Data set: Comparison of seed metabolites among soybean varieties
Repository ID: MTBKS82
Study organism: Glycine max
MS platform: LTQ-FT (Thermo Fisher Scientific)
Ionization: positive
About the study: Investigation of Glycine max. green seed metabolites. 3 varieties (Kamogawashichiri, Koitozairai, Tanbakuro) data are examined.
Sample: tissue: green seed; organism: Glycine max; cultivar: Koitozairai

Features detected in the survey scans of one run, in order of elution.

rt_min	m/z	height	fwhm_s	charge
0.90	235.181	1.1e4	24	1
1.08	235.180	9.5e3	25	-
1.13	380.032	7.1e3	42	-
1.50	235.180	7.5e3	58	-
4.87	562.337	9.8e3	28	2
4.93	266.017	8.1e3	22	-
4.97	192.062	7.4e3	24	-
5.00	265.016	1.7e4	16	-
5.00	235.180	7.6e3	18	-
5.03	197.040	1.1e4	16	-
5.06	265.017	1.7e4	8	-
5.06	192.061	1.1e4	16	-
5.09	197.041	8.9e3	25	-
5.17	562.338	8.3e3	19	-
5.30	1101.700	1.0e4	14	1
5.44	1139.655	3.6e4	30	1
5.44	1139.615	6.7e3	28	1
5.55	1141.661	8.8e3	30	1
5.63	374.809	2.1e4	13	-
5.63	878.577	9.1e3	13	-
5.63	964.537	8.8e3	11	-
5.63	962.540	8.2e3	13	-
5.63	880.576	7.7e3	11	-
5.63	1048.498	7.1e3	8	-
5.63	292.845	6.9e3	13	-
5.66	710.655	3.2e4	15	1
5.66	458.770	2.4e4	15	-
5.66	290.847	2.0e4	15	-
5.66	628.692	1.7e4	15	-
5.66	542.731	1.6e4	11	-
5.66	544.730	1.4e4	13	-
5.66	626.693	1.4e4	15	-
5.66	794.616	1.4e4	13	-
5.66	460.768	1.3e4	13	-
5.66	796.614	1.2e4	11	-
5.66	206.886	8.0e3	8	-
5.77	381.080	1.9e4	9	-
6.12	564.214	1.0e5	9	1
6.12	564.192	1.3e4	7	-
6.12	814.238	8.6e3	9	-
6.15	814.283	3.7e4	12	1
6.15	504.193	1.5e4	9	1
6.15	417.160	9.6e3	7	-
6.15	455.116	8.3e3	9	-
6.19	505.176	2.7e4	10	1
6.19	705.185	2.2e4	14	1
6.19	487.166	1.3e4	10	-
6.19	847.293	9.1e3	12	-
6.19	684.255	8.9e3	12	1
6.28	490.177	1.3e4	19	-
6.36	723.196	9.3e3	14	-
6.40	685.241	1.1e4	17	1
6.40	522.203	6.9e3	26	-
6.44	667.230	1.3e4	11	-
6.44	343.124	7.3e3	18	-
6.47	325.113	2.4e4	15	1
6.47	649.219	1.2e4	13	1
6.51	381.080	3.2e4	36	1
6.51	360.150	2.3e4	34	-
6.57	264.071	3.1e4	15	1
6.57	504.193	9.9e3	8	-
6.61	325.116	1.2e4	17	-
6.68	702.267	2.3e4	20	1
6.80	1139.656	6.8e3	12	1
6.84	517.225	3.5e4	7	-
6.91	641.191	2.0e5	5	1
6.91	321.099	6.3e4	5	2
6.91	641.206	3.2e4	5	-
6.91	641.180	2.7e4	5	-
6.91	641.219	2.6e4	5	-
6.91	492.157	2.0e4	7	-
6.91	321.092	1.1e4	5	1
6.97	322.107	3.5e4	11	1
7.01	381.080	1.1e4	57	1
7.09	304.151	1.5e4	17	-
11.22	322.107	2.6e4	11	1
11.63	304.150	2.6e4	14	-
12.08	641.191	1.7e5	8	1
12.08	321.099	1.0e5	8	2
12.08	641.205	2.8e4	8	1
12.08	641.219	2.2e4	8	1
12.08	321.092	1.9e4	8	2
12.08	322.097	7.5e3	8	-
12.11	641.180	1.0e4	13	-
13.21	485.140	1.7e4	12	1
13.80	235.181	6.7e3	28	1
13.89	624.286	7.1e3	16	1
14.11	311.116	8.7e3	20	1
14.14	311.124	6.8e4	17	1
14.14	311.118	1.1e4	9	1
14.14	311.127	9.7e3	19	1
14.14	621.241	7.1e3	7	-
14.84	235.180	7.1e3	43	-
14.98	702.331	1.8e4	14	1
15.03	773.368	2.8e4	11	1
15.31	434.166	1.6e4	14	1
15.69	235.180	7.6e3	69	-
15.73	1118.724	1.0e4	247	-
15.87	406.164	1.0e4	14	1
15.92	235.181	7.3e3	11	1
